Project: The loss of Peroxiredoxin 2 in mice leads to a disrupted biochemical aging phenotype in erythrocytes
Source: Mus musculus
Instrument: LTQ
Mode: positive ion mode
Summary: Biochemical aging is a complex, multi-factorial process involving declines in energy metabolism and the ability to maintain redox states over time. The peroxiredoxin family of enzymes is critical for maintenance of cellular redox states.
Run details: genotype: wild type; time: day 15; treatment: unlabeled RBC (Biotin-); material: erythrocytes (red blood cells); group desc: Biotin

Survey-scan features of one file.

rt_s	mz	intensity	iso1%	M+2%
291	674.4	2.0e5	-	-
291	661.4	1.7e5	-	-
291	667.9	1.5e5	26	-
291	788.9	1.2e5	69	-
291	649.6	9.7e4	-	-
291	663.9	9.3e4	-	-
291	648.4	8.8e4	-	-
291	675.5	1.5e5	-	-
291	683.0	1.5e5	-	-
291	568.8	1.4e5	52	-
291	676.2	1.3e5	-	-
291	581.4	1.2e5	-	-
291	582.2	1.2e5	-	-
291	599.6	1.1e5	-	-
291	689.0	9.9e4	-	-
291	587.7	9.9e4	-	-
291	665.7	9.7e4	23	-
291	815.3	9.6e4	74	-
291	678.8	9.6e4	-	-
291	814.4	9.3e4	-	-
291	805.4	9.3e4	-	-
292	606.2	1.4e5	-	-
292	690.8	1.1e5	-	-
292	697.3	9.9e4	53	23
292	607.2	9.3e4	-	-
293	290.3	1.2e5	-	-
293	625.4	9.0e4	-	-
293	411.3	8.9e4	-	-
294	186.2	4.7e5	19	-
294	288.3	1.5e5	31	-
295	225.2	1.5e5	-	-
295	218.1	9.2e4	-	-
296	288.4	1.4e6	19	-
296	344.3	1.8e5	-	-
298	347.0	1.5e5	-	-
298	244.2	1.1e5	-	-
298	346.1	9.0e4	-	-
302	826.5	3.0e5	-	-
302	811.1	2.4e5	-	-
302	248.0	2.1e5	26	-
302	231.2	1.1e5	-	-
302	433.2	1.0e5	-	-
302	454.0	1.0e5	-	-
302	810.3	9.5e4	-	-
302	253.2	9.0e4	-	-
302	332.4	1.7e5	28	-
303	316.4	6.1e5	23	-
303	292.0	3.8e5	17	-
303	297.2	1.9e5	24	-
303	372.4	1.3e5	39	-
303	326.4	1.1e5	-	-
304	811.0	2.4e5	-	-
304	826.7	1.1e5	-	-
304	605.4	9.7e4	30	16
304	232.1	3.0e5	19	-
304	300.2	2.7e5	23	-
304	263.9	2.3e5	17	-
304	269.2	1.8e5	-	-
304	215.1	1.4e5	-	-
304	398.3	1.1e5	-	-
305	291.2	1.4e5	-	-
305	254.1	1.2e5	-	-
305	302.3	3.9e5	21	-
305	424.4	2.8e5	34	-
305	448.4	1.5e5	33	-
306	432.0	3.2e6	24	5
306	437.2	7.0e5	30	-
306	431.3	3.4e5	-	-
306	474.1	2.6e5	32	13
306	850.4	1.0e5	-	-
306	400.4	1.8e6	28	6
306	217.1	1.0e5	-	-
306	239.2	9.7e4	-	-
306	234.0	8.7e4	-	-
307	426.4	8.9e5	24	-
307	417.2	3.5e5	37	-
307	419.1	3.1e5	-	-
307	416.0	1.9e5	-	-
307	421.2	9.1e4	-	-
308	262.0	3.4e6	16	2
308	245.0	1.5e6	-	-
308	267.2	1.0e6	14	-
308	510.7	2.9e5	-	-
308	684.9	1.6e5	39	8
309	362.1	9.4e4	-	-
309	216.1	8.6e4	-	-
309	403.9	1.9e5	-	-
309	387.2	1.2e5	-	-
309	412.0	1.1e5	-	-
310	277.2	8.7e5	-	-
310	428.4	5.1e5	28	-
310	411.0	1.2e5	-	-
310	435.5	1.0e5	-	-
310	806.5	9.1e4	-	-
310	676.7	8.8e4	-	-
310	825.8	8.8e4	-	-
310	246.0	5.1e6	15	2
310	277.9	3.4e6	16	2
310	229.1	2.0e6	17	3
310	283.2	1.7e6	16	3
310	251.2	4.7e5	17	-
310	762.4	4.6e5	-	-
310	794.2	1.6e5	27	-
310	276.3	1.1e5	-	-
310	260.0	9.4e4	-	-
311	337.0	7.5e5	18	7
311	732.4	1.9e5	38	17
311	336.3	1.9e5	-	-
311	354.2	1.2e7	18	3
311	359.3	6.7e6	19	3
311	336.8	8.5e5	16	7
311	375.3	4.3e5	33	-
311	826.8	1.0e5	-	-
311	389.4	2.1e5	-	-
311	778.2	2.1e5	-	-
311	384.2	1.7e5	-	-
312	324.4	2.4e7	22	2
312	323.6	3.3e6	-	-
312	346.3	2.6e6	21	3
312	647.1	1.9e6	-	-
312	746.4	1.6e6	39	21
312	669.3	1.3e6	41	13
312	646.3	7.6e5	-	-
312	377.3	3.4e5	-	-
312	345.4	2.7e5	-	-
312	764.3	2.2e5	54	-
312	383.2	2.0e5	-	-
312	649.2	1.5e5	-	-
312	645.4	1.3e5	-	-
312	340.3	1.3e5	-	-
312	377.9	1.2e5	-	-
312	768.5	1.1e5	26	25
312	837.4	1.0e5	27	-
312	780.2	1.0e5	-	-
312	322.3	2.2e5	-	-
312	341.0	1.4e5	-	-
312	245.3	1.2e5	-	-
312	382.3	1.1e5	-	-
312	321.4	9.7e4	-	-
312	740.3	8.9e4	38	-
313	790.4	1.0e5	56	-
313	276.1	1.1e5	-	-
313	760.3	1.9e5	55	-
314	278.1	9.6e4	-	-
314	367.4	1.2e5	-	-
315	260.1	3.0e5	19	10
315	297.3	1.4e5	29	-
315	243.2	1.4e5	-	-
315	291.9	1.3e5	31	-
315	258.1	1.0e5	-	-
315	774.4	2.6e5	43	-
316	439.3	1.4e5	-	-
316	368.3	1.3e5	30	-
316	422.4	1.0e5	-	-
316	423.1	5.3e5	32	11
316	439.6	1.2e5	-	-
316	857.9	1.1e5	-	-
316	372.1	9.2e4	-	-
317	329.9	5.1e5	31	-
317	811.2	2.6e5	-	-
317	329.4	2.1e5	-	-
317	313.0	2.0e5	26	-
317	375.3	1.9e5	-	-
317	445.4	1.8e5	31	-
317	335.2	1.8e5	-	-
317	826.4	1.7e5	-	-
317	322.3	1.6e5	-	-
317	752.6	1.4e5	44	-
317	433.4	1.3e5	-	-
317	836.0	1.2e5	-	-
317	839.2	1.2e5	51	-
317	810.5	1.2e5	-	-
317	825.4	9.6e4	-	-
317	853.4	2.1e5	-	-
317	434.6	1.7e5	-	-
317	290.1	1.1e5	-	-
317	435.2	2.3e5	-	-
317	418.5	1.4e5	-	-
318	279.1	7.5e5	20	-
318	859.0	5.1e5	52	18
318	863.0	3.0e5	55	-
318	301.2	2.2e5	-	-
318	718.8	1.8e5	41	16
318	338.0	1.3e5	25	-
318	386.3	1.2e5	-	-
318	419.1	1.3e6	24	10
318	435.6	3.5e5	-	-
318	441.3	3.4e5	27	-
318	477.9	2.8e5	27	-
318	835.0	1.7e5	-	-
318	852.5	1.2e5	-	-
318	376.2	9.7e4	-	-
319	274.2	3.7e5	22	-
319	399.2	2.0e5	-	-
319	257.2	1.8e5	-	-
319	311.3	1.7e5	30	-
319	826.8	1.0e5	56	-
319	854.5	9.8e4	-	-
319	728.7	8.8e4	70	-
319	434.3	1.0e5	-	-
